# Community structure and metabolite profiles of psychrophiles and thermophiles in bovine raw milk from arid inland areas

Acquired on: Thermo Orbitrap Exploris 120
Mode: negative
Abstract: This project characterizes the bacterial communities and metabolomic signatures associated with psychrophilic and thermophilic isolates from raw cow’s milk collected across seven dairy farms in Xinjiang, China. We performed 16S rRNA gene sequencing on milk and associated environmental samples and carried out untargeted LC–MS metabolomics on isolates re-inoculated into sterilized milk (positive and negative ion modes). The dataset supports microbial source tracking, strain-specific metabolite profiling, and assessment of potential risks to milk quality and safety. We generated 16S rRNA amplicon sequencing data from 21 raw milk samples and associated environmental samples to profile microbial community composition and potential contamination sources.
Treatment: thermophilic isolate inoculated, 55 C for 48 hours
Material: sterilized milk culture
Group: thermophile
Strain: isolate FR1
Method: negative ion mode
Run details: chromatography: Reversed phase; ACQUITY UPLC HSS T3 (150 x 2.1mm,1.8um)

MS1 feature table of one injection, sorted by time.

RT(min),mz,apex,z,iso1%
4.01,551.200,7.9e4,-,-
4.01,217.855,7.3e4,-,-
4.01,317.891,4.1e4,-,-
4.01,467.028,3.8e4,-,-
4.01,255.161,3.2e4,-,-
4.02,320.954,7.7e4,-,-
4.02,177.904,6.9e4,-,-
4.02,509.081,6.5e4,-,-
4.02,335.009,5.2e4,-,-
4.02,350.987,4.3e4,-,-
4.02,238.871,4.2e4,-,-
4.02,673.367,3.2e4,-,-
4.02,239.872,2.5e4,-,-
4.02,394.994,6.9e4,-,-
4.02,237.872,4.8e4,-,-
4.02,247.008,1.1e5,-,-
4.03,812.429,7.2e4,1,50
4.03,223.008,4.3e4,-,-
4.03,679.378,3.7e4,-,-
4.03,242.874,2.4e4,-,-
4.04,680.355,7.5e4,1,37
4.04,272.960,6.5e4,-,-
4.04,874.524,4.9e4,1,50
4.04,700.318,3.5e4,1,61
4.04,235.065,3.4e4,-,-
4.04,740.379,3.1e4,1,62
4.04,626.415,1.8e5,-,-
4.04,760.329,1.3e5,1,46
4.04,724.401,4.9e4,1,64
4.04,776.466,2.5e4,-,-
4.05,738.469,2.6e4,1,65
4.05,143.916,2.4e5,-,-
4.05,239.028,9.0e4,2,32
4.05,825.378,5.4e4,1,39
4.06,723.405,2.6e4,-,-
4.06,383.230,8.5e4,1,20
4.06,418.896,3.6e4,-,-
4.06,146.924,2.7e4,-,-
4.07,240.018,1.2e5,2,27
4.08,481.043,3.9e4,1,25
4.08,371.081,3.3e4,-,-
4.08,274.109,2.6e4,-,-
4.08,325.145,4.7e4,1,22
4.08,341.074,3.1e4,-,-
4.09,304.915,5.6e4,-,-
4.10,316.025,6.7e4,-,-
4.11,211.135,8.2e4,1,14
4.11,257.140,2.7e4,-,-
4.11,356.925,2.4e4,-,-
4.11,473.183,2.7e4,-,-
4.12,740.497,1.9e5,1,41
4.12,677.499,1.5e5,1,48
4.12,739.500,1.4e5,-,-
4.12,213.150,6.4e4,1,10
4.12,837.486,2.8e4,1,54
4.12,273.135,3.2e4,-,-
4.12,238.052,2.6e4,-,-
4.13,401.089,5.7e4,1,27
4.13,252.018,5.6e4,2,44
4.13,381.123,3.6e4,-,-
4.14,420.973,1.6e5,1,23
4.14,360.988,1.2e5,1,21
4.14,376.966,7.7e4,1,18
4.14,125.900,6.4e4,-,-
4.14,327.055,5.8e4,-,-
4.14,490.946,5.3e4,1,38
4.14,314.995,5.2e4,-,-
4.14,196.026,4.9e4,-,-
4.14,273.973,3.7e4,-,-
4.14,346.933,2.6e5,1,21
4.14,264.125,1.4e5,1,19
4.14,271.121,5.4e4,-,-
4.14,447.188,4.7e4,-,-
4.14,315.895,4.5e4,-,-
4.14,356.245,3.3e4,-,-
4.14,452.197,3.2e4,-,-
4.14,613.038,3.0e4,-,-
4.14,495.023,2.9e4,-,-
4.14,246.036,2.6e4,-,-
4.14,241.055,2.6e4,-,-
4.14,300.967,2.5e4,-,-
4.15,911.535,9.5e4,1,50
4.15,376.858,3.7e4,-,-
4.15,549.019,2.7e4,-,-
4.15,192.929,2.6e4,-,-
4.15,253.008,2.3e5,2,28
4.15,294.832,2.1e5,-,-
4.15,383.139,1.7e5,1,15
4.15,100.934,1.3e5,-,-
4.15,217.854,7.4e4,-,-
4.15,196.911,6.2e4,-,-
4.15,507.022,5.2e4,-,-
4.15,388.968,3.9e4,-,-
4.15,503.025,3.8e4,-,-
4.15,481.043,3.3e4,-,-
4.15,826.560,3.2e4,-,-
4.15,169.835,3.0e4,-,-
4.15,132.868,2.7e4,-,-
4.15,267.925,2.7e4,-,-
4.15,338.796,2.6e4,-,-
